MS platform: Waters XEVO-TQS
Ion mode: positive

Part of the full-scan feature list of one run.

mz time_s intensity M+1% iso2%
570.451 31 1.3e7 - -
536.141 34 5.5e7 - -
758.891 34 4.5e7 - -
683.426 34 4.5e7 - -
758.315 34 4.5e7 - -
758.379 34 4.5e7 - -
758.955 34 4.4e7 - -
758.827 34 4.4e7 - -
612.057 34 4.4e7 - -
758.635 34 4.4e7 - -
611.993 34 4.4e7 - -
611.865 34 4.4e7 - -
536.717 35 1.3e8 - -
537.165 35 1.3e8 - -
514.762 35 1.3e8 - -
514.826 35 1.3e8 - -
514.890 35 1.3e8 - -
514.954 35 1.3e8 - -
515.018 35 1.3e8 - -
515.082 35 1.3e8 - -
515.146 35 1.3e8 - -
515.210 35 1.3e8 - -
515.274 35 1.3e8 - -
515.338 35 1.3e8 - -
515.402 35 1.3e8 - -
515.466 35 1.3e8 - -
515.530 35 1.3e8 - -
516.682 35 1.3e8 - -
515.594 35 1.3e8 - -
516.618 35 1.3e8 - -
516.554 35 1.3e8 - -
516.490 35 1.3e8 - -
516.426 35 1.3e8 - -
516.362 35 1.3e8 - -
516.298 35 1.3e8 - -
515.658 35 1.3e8 - -
516.234 35 1.3e8 - -
516.106 35 1.3e8 - -
516.042 35 1.3e8 - -
515.978 35 1.3e8 - -
515.914 35 1.3e8 - -
515.850 35 1.3e8 - -
515.786 35 1.3e8 - -
515.722 35 1.3e8 - -
516.170 35 1.3e8 - -
536.653 35 1.3e8 - -
609.945 35 1.1e8 - -
610.073 35 1.0e8 - -
683.746 35 1.0e8 - -
610.009 35 1.0e8 - -
609.881 35 1.0e8 - -
683.810 35 1.0e8 - -
609.817 35 1.0e8 - -
684.002 35 1.0e8 - -
683.874 35 1.0e8 - -
610.137 35 9.9e7 - -
609.753 35 9.9e7 - -
683.938 35 9.8e7 - -
684.066 35 9.7e7 - -
684.130 35 9.6e7 - -
609.689 35 9.4e7 - -
684.195 35 9.1e7 - -
610.201 35 9.1e7 - -
683.682 35 9.1e7 - -
609.625 35 9.0e7 - -
683.618 35 8.4e7 - -
610.265 35 8.3e7 - -
684.258 35 8.2e7 - -
684.963 35 7.8e7 - -
609.561 35 7.8e7 - -
684.899 35 7.7e7 - -
610.969 35 7.6e7 - -
610.329 35 7.4e7 - -
683.554 35 7.4e7 - -
684.835 35 7.3e7 - -
684.771 35 7.2e7 - -
684.322 35 7.1e7 - -
684.387 35 7.1e7 - -
685.091 35 7.1e7 - -
684.643 35 7.1e7 - -
685.027 35 7.1e7 - -
610.649 35 7.1e7 - -
610.457 35 7.0e7 - -
610.841 35 6.9e7 - -
685.155 35 6.8e7 - -
610.393 35 6.7e7 - -
610.521 35 6.6e7 - -
684.514 35 6.4e7 - -
611.097 35 6.4e7 - -
684.450 35 6.3e7 - -
609.497 35 6.3e7 - -
757.867 35 6.3e7 - -
535.629 35 6.2e7 - -
611.033 35 6.2e7 - -
758.059 35 6.2e7 - -
610.713 35 6.2e7 - -
685.219 35 6.1e7 - -
684.579 35 6.1e7 - -
535.565 35 6.1e7 - -
535.757 35 6.1e7 - -
685.347 35 6.0e7 - -
536.077 35 6.0e7 - -
683.490 35 6.0e7 - -
535.949 35 6.0e7 - -
685.411 35 6.0e7 - -
685.283 35 6.0e7 - -
611.161 35 5.9e7 - -
535.693 35 5.8e7 - -
685.795 35 5.7e7 - -
240.138 35 5.7e7 - -
240.394 35 5.6e7 - -
684.706 36 7.7e7 - -
610.777 36 6.8e7 - -
610.905 36 6.6e7 - -
757.995 36 6.5e7 - -
757.803 36 6.3e7 - -
610.585 36 6.2e7 - -
757.931 36 6.2e7 - -
535.821 36 6.0e7 - -
685.923 36 6.0e7 - -
685.539 36 6.0e7 - -
611.225 36 6.0e7 - -
685.475 36 5.9e7 - -
757.739 36 5.9e7 - -
686.051 36 5.8e7 - -
535.885 36 5.8e7 - -
685.859 36 5.7e7 - -
686.179 36 5.7e7 - -
758.187 36 5.7e7 - -
758.123 36 5.7e7 - -
685.987 36 5.6e7 - -
686.115 36 5.6e7 - -
685.603 36 5.6e7 - -
757.675 36 5.5e7 - -
685.731 36 5.5e7 - -
611.289 36 5.4e7 - -
611.481 36 5.4e7 - -
611.353 36 5.3e7 - -
611.737 36 5.3e7 - -
611.929 36 5.2e7 - -
757.547 36 5.2e7 - -
685.667 36 5.2e7 - -
611.801 36 5.1e7 - -
757.611 36 5.1e7 - -
758.251 36 5.0e7 - -
686.243 36 5.0e7 - -
388.208 38 3.7e7 - -
388.016 38 3.6e7 - -
388.336 38 3.5e7 - -
388.080 38 3.4e7 - -
388.400 38 3.2e7 - -
487.685 38 3.0e7 - -
240.458 39 3.8e7 - -
485.764 39 3.1e7 - -
239.818 39 2.8e7 - -
239.882 40 3.1e7 - -
402.099 41 1.4e7 - -
536.013 42 1.7e7 - -
122.275 42 1.5e7 - -
535.629 42 1.5e7 - -
612.249 42 1.5e7 - -
612.313 42 1.3e7 - -
536.205 43 1.9e7 - -
325.921 43 1.7e7 - -
402.419 43 1.6e7 - -
460.223 43 1.5e7 - -
460.352 43 1.5e7 - -
460.415 43 1.4e7 - -
798.767 43 1.3e7 - -
487.749 44 2.6e7 - -
513.737 44 2.3e7 - -
402.163 44 1.7e7 - -
402.035 44 1.6e7 - -
799.023 44 1.4e7 - -
460.480 44 1.4e7 - -
460.031 44 1.3e7 - -
460.095 44 1.3e7 - -
91.287 44 1.3e7 - -
536.333 44 1.3e7 - -
487.813 46 1.9e7 - -
402.355 46 1.5e7 - -
402.227 46 1.5e7 - -
686.627 46 1.4e7 - -
570.003 46 1.3e7 - -
268.370 47 1.7e7 - -
121.826 47 1.5e7 - -
401.971 47 1.3e7 - -
570.067 47 1.3e7 - -
305.692 48 2.0e7 - -
122.082 48 1.7e7 - -
487.877 48 1.4e7 - -
683.362 48 1.4e7 - -
487.493 49 4.5e7 - -
303.644 49 4.3e7 - -
686.307 49 2.0e7 - -
686.755 49 1.3e7 - -
686.435 50 1.6e7 - -
331.555 50 1.5e7 - -
686.499 50 1.4e7 - -
686.819 50 1.3e7 - -
